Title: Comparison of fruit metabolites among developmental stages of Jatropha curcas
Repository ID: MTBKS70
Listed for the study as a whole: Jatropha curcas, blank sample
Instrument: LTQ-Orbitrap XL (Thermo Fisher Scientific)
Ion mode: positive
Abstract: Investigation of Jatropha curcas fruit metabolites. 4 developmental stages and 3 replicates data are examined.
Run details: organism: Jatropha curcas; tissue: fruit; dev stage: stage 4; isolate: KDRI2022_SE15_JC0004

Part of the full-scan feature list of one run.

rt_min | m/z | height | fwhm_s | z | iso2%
5.54 | 710.752 | 8.7e4 | 6 | - | -
5.54 | 342.107 | 7.2e4 | 8 | - | -
5.54 | 380.063 | 6.1e4 | 6 | - | -
5.54 | 418.019 | 6.1e4 | 8 | - | -
5.56 | 640.668 | 1.2e5 | 8 | 1 | -
5.56 | 840.580 | 1.1e5 | 9 | 1 | -
5.56 | 883.561 | 9.1e4 | 11 | - | -
5.56 | 832.589 | 7.1e4 | 19 | - | -
5.56 | 875.573 | 7.0e4 | 8 | - | -
5.56 | 157.063 | 6.6e4 | 28 | - | -
5.56 | 924.542 | 6.6e4 | 6 | - | -
5.56 | 925.541 | 6.4e4 | 6 | - | -
5.56 | 304.151 | 6.2e4 | 6 | - | -
5.56 | 799.599 | 6.2e4 | 6 | - | -
5.56 | 622.689 | 5.5e4 | 6 | - | -
5.56 | 290.834 | 5.2e4 | 17 | - | -
5.56 | 917.552 | 5.1e4 | 14 | - | -
5.59 | 800.584 | 5.2e5 | 8 | - | -
5.59 | 364.801 | 3.2e5 | 8 | - | -
5.59 | 448.763 | 3.2e5 | 6 | - | -
5.59 | 280.840 | 3.2e5 | 8 | - | -
5.59 | 532.724 | 2.9e5 | 8 | - | -
5.59 | 884.545 | 2.7e5 | 8 | - | -
5.59 | 196.878 | 2.7e5 | 6 | - | -
5.59 | 724.586 | 2.5e5 | 6 | - | -
5.59 | 886.543 | 2.5e5 | 8 | - | -
5.59 | 616.686 | 2.2e5 | 6 | - | -
5.59 | 968.507 | 2.2e5 | 8 | - | -
5.59 | 418.731 | 1.9e5 | 8 | - | -
5.59 | 630.676 | 1.8e5 | 13 | 1 | -
5.59 | 970.505 | 1.8e5 | 8 | - | -
5.59 | 700.648 | 1.7e5 | 6 | - | -
5.59 | 706.618 | 1.5e5 | 9 | - | -
5.59 | 1052.468 | 1.4e5 | 8 | - | -
5.59 | 126.921 | 1.4e5 | 21 | - | -
5.59 | 784.610 | 1.2e5 | 6 | - | -
5.59 | 790.580 | 1.2e5 | 9 | - | -
5.59 | 1054.467 | 1.2e5 | 6 | - | -
5.59 | 450.761 | 1.2e5 | 6 | - | -
5.59 | 649.654 | 1.1e5 | 8 | 1 | -
